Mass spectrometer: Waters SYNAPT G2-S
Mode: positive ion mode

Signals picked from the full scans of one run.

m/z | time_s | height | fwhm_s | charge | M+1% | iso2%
394.345 | 1854 | 8.0e2 | 11 | - | - | -
451.482 | 1854 | 8.9e2 | 6 | - | - | -
673.545 | 1854 | 8.6e2 | 12 | - | - | -
442.299 | 1854 | 6.9e2 | 6 | - | - | -
813.691 | 1855 | 1.0e3 | 5 | - | - | -
527.478 | 1855 | 8.8e2 | 33 | 1 | 43 | -
286.310 | 1855 | 7.9e2 | 15 | - | - | -
802.684 | 1856 | 1.1e3 | 11 | - | - | -
519.511 | 1857 | 7.9e2 | 7 | - | - | -
227.201 | 1859 | 9.7e2 | 12 | - | - | -
538.165 | 1859 | 6.5e2 | 4 | - | - | -
480.484 | 1859 | 9.2e2 | 12 | - | - | -
686.208 | 1859 | 6.5e2 | 1 | - | - | -
494.501 | 1860 | 7.1e2 | 10 | - | - | -
537.168 | 1860 | 8.4e2 | 3 | - | - | -
458.473 | 1860 | 8.0e2 | 4 | - | - | -
535.541 | 1860 | 7.6e2 | 3 | - | - | -
413.269 | 1860 | 6.1e2 | 4 | - | - | -
371.065 | 1861 | 7.4e2 | 4 | - | - | -
787.677 | 1861 | 6.6e2 | 3 | - | - | -
710.614 | 1862 | 7.5e2 | 8 | - | - | -
695.527 | 1862 | 6.2e2 | 3 | - | - | -
696.541 | 1862 | 6.0e2 | 23 | - | - | -
300.290 | 1862 | 6.0e2 | 7 | - | - | -
493.533 | 1862 | 1.1e3 | 7 | - | - | -
279.094 | 1862 | 6.7e2 | 4 | - | - | -
741.588 | 1862 | 6.5e2 | 11 | - | - | -
561.558 | 1862 | 6.0e2 | 14 | - | - | -
787.667 | 1863 | 1.2e3 | 13 | - | - | -
657.582 | 1863 | 8.5e2 | 30 | - | - | -
272.258 | 1863 | 6.4e2 | 14 | - | - | -
367.330 | 1863 | 6.7e2 | 3 | - | - | -
675.564 | 1863 | 6.1e2 | 17 | - | - | -
772.270 | 1863 | 6.7e2 | 2 | - | - | -
457.271 | 1864 | 9.1e2 | 2 | - | - | -
537.165 | 1864 | 9.0e2 | 19 | - | - | -
371.061 | 1864 | 6.2e2 | 2 | - | - | -
305.304 | 1864 | 6.0e2 | 16 | - | - | -
466.507 | 1865 | 7.5e2 | 11 | - | - | -
613.186 | 1865 | 7.5e2 | 4 | - | - | -
685.544 | 1865 | 7.1e2 | 5 | - | - | -
286.313 | 1867 | 7.1e2 | 3 | - | - | -
687.561 | 1867 | 8.2e2 | 6 | - | - | -
695.544 | 1867 | 6.0e2 | 3 | - | - | -
531.514 | 1868 | 7.6e2 | 10 | 1 | 42 | -
814.689 | 1868 | 6.4e2 | 7 | - | - | -
486.501 | 1868 | 7.0e2 | 4 | - | - | -
533.526 | 1868 | 6.3e2 | 8 | - | - | -
685.555 | 1868 | 7.8e2 | 3 | - | - | -
198.991 | 1868 | 6.9e2 | 7 | - | - | -
480.481 | 1868 | 6.0e2 | 3 | - | - | -
704.594 | 1870 | 1.1e3 | 1 | - | - | -
713.513 | 1871 | 7.5e2 | 9 | - | - | -
687.206 | 1871 | 5.9e2 | 4 | - | - | -
817.700 | 1871 | 5.9e2 | 5 | - | - | -
685.545 | 1871 | 8.2e2 | 6 | - | - | -
687.552 | 1871 | 6.6e2 | 5 | - | - | -
361.366 | 1874 | 8.0e2 | 8 | - | - | -
367.335 | 1874 | 1.0e3 | 8 | - | - | -
134.118 | 1874 | 7.3e2 | 9 | - | - | -
279.094 | 1874 | 6.3e2 | 8 | - | - | -
451.488 | 1874 | 1.1e3 | 4 | - | - | -
604.602 | 1874 | 7.9e2 | 18 | - | - | -
711.612 | 1875 | 7.6e2 | 14 | - | - | -
813.696 | 1875 | 6.1e2 | 7 | - | - | -
531.508 | 1875 | 7.5e2 | 11 | - | - | -
816.687 | 1877 | 8.4e2 | 4 | - | - | -
481.817 | 1877 | 6.8e2 | 11 | - | - | -
801.663 | 1877 | 6.5e2 | 13 | - | - | -
685.211 | 1878 | 7.3e2 | 5 | - | - | -
493.533 | 1878 | 1.2e3 | 10 | - | - | -
507.513 | 1878 | 7.1e2 | 4 | - | - | -
457.273 | 1878 | 7.1e2 | 2 | 1 | 38 | -
480.485 | 1878 | 8.1e2 | 9 | - | - | -
711.602 | 1878 | 6.6e2 | 2 | - | - | -
814.684 | 1879 | 8.4e2 | 3 | - | - | -
133.087 | 1879 | 6.3e2 | 8 | - | - | -
802.670 | 1879 | 7.4e2 | 8 | - | - | -
536.165 | 1880 | 9.3e2 | 3 | - | - | -
683.601 | 1880 | 8.0e2 | 5 | - | - | -
816.710 | 1880 | 9.6e2 | 4 | - | - | -
713.507 | 1880 | 6.3e2 | 5 | - | - | -
458.471 | 1882 | 9.5e2 | 15 | - | - | -
682.595 | 1883 | 9.2e2 | 2 | - | - | -
687.561 | 1883 | 7.7e2 | 8 | - | - | -
486.502 | 1883 | 7.2e2 | 8 | - | - | -
695.543 | 1883 | 1.1e3 | 1 | - | - | -
370.354 | 1883 | 1.3e3 | 9 | - | - | -
685.556 | 1883 | 7.2e2 | 7 | - | - | -
494.500 | 1883 | 7.1e2 | 12 | - | - | -
464.358 | 1884 | 8.6e2 | 9 | - | - | -
507.510 | 1884 | 6.3e2 | 42 | 1 | 28 | -
687.208 | 1884 | 6.2e2 | 7 | - | - | -
533.527 | 1884 | 8.7e2 | 13 | - | - | -
480.521 | 1884 | 7.5e2 | 11 | - | - | -
442.299 | 1884 | 6.9e2 | 5 | - | - | -
696.538 | 1884 | 6.5e2 | 4 | - | - | -
537.164 | 1885 | 8.9e2 | 13 | - | - | -
527.477 | 1885 | 8.7e2 | 19 | - | - | -
711.608 | 1885 | 8.4e2 | 5 | - | - | -
